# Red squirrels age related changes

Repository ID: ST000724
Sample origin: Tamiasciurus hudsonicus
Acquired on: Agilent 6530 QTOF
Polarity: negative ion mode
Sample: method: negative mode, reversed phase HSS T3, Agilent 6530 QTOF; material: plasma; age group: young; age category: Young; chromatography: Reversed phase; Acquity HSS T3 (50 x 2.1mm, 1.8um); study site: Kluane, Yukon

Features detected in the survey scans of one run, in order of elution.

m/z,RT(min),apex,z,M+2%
498.286,21.69,2.9e3,1,-
293.212,21.69,1.5e3,-,-
317.212,21.69,1.3e3,-,-
431.281,21.70,3.6e3,1,-
375.239,21.70,2.3e3,-,-
333.205,21.71,5.0e3,-,-
620.274,21.71,2.8e3,-,-
634.246,21.71,2.4e3,1,-
698.291,21.71,2.2e3,-,-
828.539,21.71,2.1e3,-,-
648.263,21.71,1.2e3,1,-
622.275,21.71,1.1e3,-,-
359.223,21.72,5.5e3,1,-
545.240,21.72,4.0e3,1,-
269.212,21.72,1.7e3,-,-
692.271,21.72,1.2e3,1,-
688.262,21.72,1.2e3,-,-
381.173,21.73,4.3e3,-,-
277.145,21.73,2.2e3,1,-
129.937,21.74,2.2e3,-,-
248.961,21.74,2.2e3,-,-
405.265,21.74,1.3e3,-,-
481.282,21.74,1.1e3,-,-
201.889,21.74,1.1e3,-,-
117.929,21.76,2.2e3,-,-
298.156,21.76,1.7e3,-,-
433.294,21.76,1.7e3,1,-
407.278,21.77,2.3e3,1,-
102.955,21.77,2.3e3,-,-
299.223,21.78,3.1e3,1,-
528.286,21.78,2.4e3,1,-
477.253,21.78,1.5e3,-,-
663.375,21.78,1.4e3,-,-
187.132,21.78,1.3e3,-,-
606.305,21.78,1.3e3,-,-
132.936,21.79,1.6e3,-,-
305.179,21.79,1.1e3,-,-
431.293,21.79,1.1e3,1,-
459.273,21.80,5.8e3,1,-
437.291,21.80,5.7e3,1,-
521.241,21.80,9.9e2,-,-
449.247,21.81,2.3e3,-,-
279.231,21.81,1.4e3,-,-
131.046,21.81,1.2e3,-,-
132.940,21.82,1.8e3,-,-
316.947,21.82,1.0e3,-,-
446.228,21.83,3.9e3,1,-
436.200,21.83,1.7e3,-,-
478.167,21.83,1.5e3,1,-
576.288,21.83,1.4e3,-,-
299.097,21.84,5.0e3,1,-
482.293,21.84,4.9e3,-,-
557.440,21.84,4.4e3,1,-
550.313,21.84,3.5e3,1,-
293.247,21.84,2.1e3,-,-
387.215,21.84,1.4e3,-,-
320.068,21.84,1.3e3,-,-
373.213,21.84,1.2e3,-,-
450.264,21.84,1.2e3,-,-
264.162,21.84,1.1e3,-,-
267.158,21.84,5.5e3,1,-
328.099,21.84,4.6e3,-,-
318.070,21.84,3.4e3,-,-
245.174,21.84,1.5e3,-,-
335.145,21.84,1.3e3,-,-
347.103,21.84,1.2e3,-,-
784.474,21.84,1.1e3,-,-
895.557,21.85,3.9e3,1,-
311.203,21.85,2.9e3,1,-
556.320,21.85,2.8e3,-,-
854.555,21.85,2.4e3,1,-
716.486,21.85,2.1e3,1,-
419.163,21.85,1.0e3,-,-
429.195,21.86,4.6e3,1,-
648.261,21.87,5.9e3,1,12
397.182,21.87,3.6e3,-,-
692.271,21.87,2.9e3,1,-
516.287,21.87,1.7e3,1,-
595.292,21.87,1.3e3,-,-
710.244,21.87,1.3e3,-,-
756.248,21.87,1.3e3,-,-
814.556,21.88,3.1e3,1,-
285.243,21.88,2.7e3,1,-
688.261,21.88,2.5e3,1,42
243.197,21.88,2.3e3,-,-
766.278,21.88,2.1e3,1,-
365.230,21.88,2.0e3,-,-
760.261,21.88,1.6e3,-,-
693.265,21.88,1.3e3,-,-
295.228,21.89,4.8e3,1,-
848.544,21.89,1.9e3,1,-
465.277,21.89,1.7e3,-,-
991.579,21.89,3.9e3,1,-
545.241,21.89,3.8e3,-,-
343.083,21.89,3.3e3,1,-
449.151,21.89,2.2e3,-,-
542.254,21.89,2.0e3,-,-
399.214,21.89,2.0e3,-,-
450.151,21.89,1.1e3,-,-
962.504,21.90,2.0e3,1,-
333.219,21.90,1.9e3,-,-
952.479,21.90,1.5e3,-,-
102.946,21.90,1.0e3,-,-
73.030,21.91,6.2e3,-,-
506.129,21.91,5.9e3,-,-
852.473,21.91,2.6e3,1,-
525.133,21.91,2.0e3,-,-
110.976,21.91,1.7e3,-,-
838.337,21.91,1.4e3,-,-
731.417,21.91,1.4e3,1,-
536.088,21.91,1.1e3,-,-
513.176,21.92,6.0e3,1,-
496.101,21.92,5.9e3,1,49
357.265,21.92,5.5e3,1,-
531.135,21.92,3.0e3,1,-
845.376,21.92,2.6e3,-,-
503.140,21.92,2.5e3,1,53
517.117,21.92,2.1e3,-,-
581.164,21.92,2.0e3,1,-
475.133,21.92,1.7e3,-,-
450.264,21.92,1.7e3,-,-
505.073,21.92,1.6e3,-,-
269.212,21.92,1.5e3,-,-
534.094,21.92,1.4e3,-,-
835.349,21.92,1.4e3,1,-
508.144,21.92,1.3e3,-,-
858.518,21.92,1.3e3,1,32
967.575,21.92,1.3e3,1,-
913.361,21.92,1.3e3,-,-
540.041,21.92,1.2e3,-,-
571.135,21.92,1.2e3,-,-
515.104,21.92,1.1e3,-,-
527.129,21.92,1.1e3,-,-
305.181,21.92,9.9e2,-,-
507.151,21.93,4.2e3,-,-
610.248,21.93,2.5e3,1,-
575.149,21.93,1.9e3,-,-
492.147,21.93,1.6e3,-,-
478.292,21.93,1.6e3,-,-
938.507,21.93,1.5e3,1,32
839.354,21.93,1.4e3,-,-
493.139,21.93,1.1e3,-,-
928.476,21.93,1.1e3,-,-
369.213,21.94,4.2e3,1,-
271.228,21.94,3.4e3,1,-
727.447,21.94,1.8e3,1,-
842.553,21.94,1.7e3,1,-
674.291,21.94,1.6e3,-,-
624.263,21.94,1.6e3,1,-
606.304,21.94,6.1e3,1,9
529.289,21.94,3.9e3,-,-
371.222,21.94,2.5e3,1,-
305.249,21.94,2.3e3,-,-
597.297,21.94,1.2e3,-,-
431.288,21.95,3.4e3,-,-
619.290,21.95,2.2e3,1,-
596.281,21.95,1.9e3,-,-
598.279,21.95,1.1e3,-,-
475.304,21.96,4.9e3,-,-
429.301,21.96,4.8e3,1,-
433.295,21.96,3.7e3,1,-
102.950,21.96,2.0e3,-,-
465.287,21.96,1.5e3,-,-
479.331,21.96,1.4e3,-,-
180.973,21.97,1.9e3,-,-
132.940,21.97,1.9e3,-,-
242.943,21.97,1.6e3,-,-
233.860,21.97,1.0e3,-,-
128.950,21.98,2.0e3,-,-
205.839,21.98,1.3e3,-,-
487.305,21.99,2.4e3,-,-
453.158,21.99,1.4e3,-,-
768.292,21.99,2.4e3,-,-
762.275,21.99,1.9e3,1,-
758.266,21.99,1.3e3,-,-
684.260,21.99,1.2e3,-,-
435.306,21.99,1.2e3,-,-
830.263,21.99,1.1e3,-,-
897.550,21.99,1.1e3,-,-
694.288,22.00,3.9e3,1,-
690.277,22.00,2.5e3,1,51
712.263,22.00,1.9e3,1,-
718.269,22.00,1.2e3,-,-
704.240,22.00,1.2e3,-,-
250.150,22.01,1.7e3,-,-
592.331,22.01,1.2e3,-,-
179.056,22.02,2.0e3,-,-
132.868,22.02,1.9e3,-,-
836.541,22.02,1.7e3,1,-
385.218,22.02,1.4e3,-,-
880.574,22.02,1.3e3,1,-
317.212,22.03,5.9e3,1,-
173.926,22.03,4.8e3,-,-
361.238,22.03,4.7e3,1,-
129.936,22.03,4.2e3,-,-
215.033,22.03,1.6e3,-,-
899.584,22.03,1.2e3,-,-
337.239,22.04,4.5e3,1,-
544.268,22.04,4.0e3,1,-
314.119,22.04,3.8e3,-,-
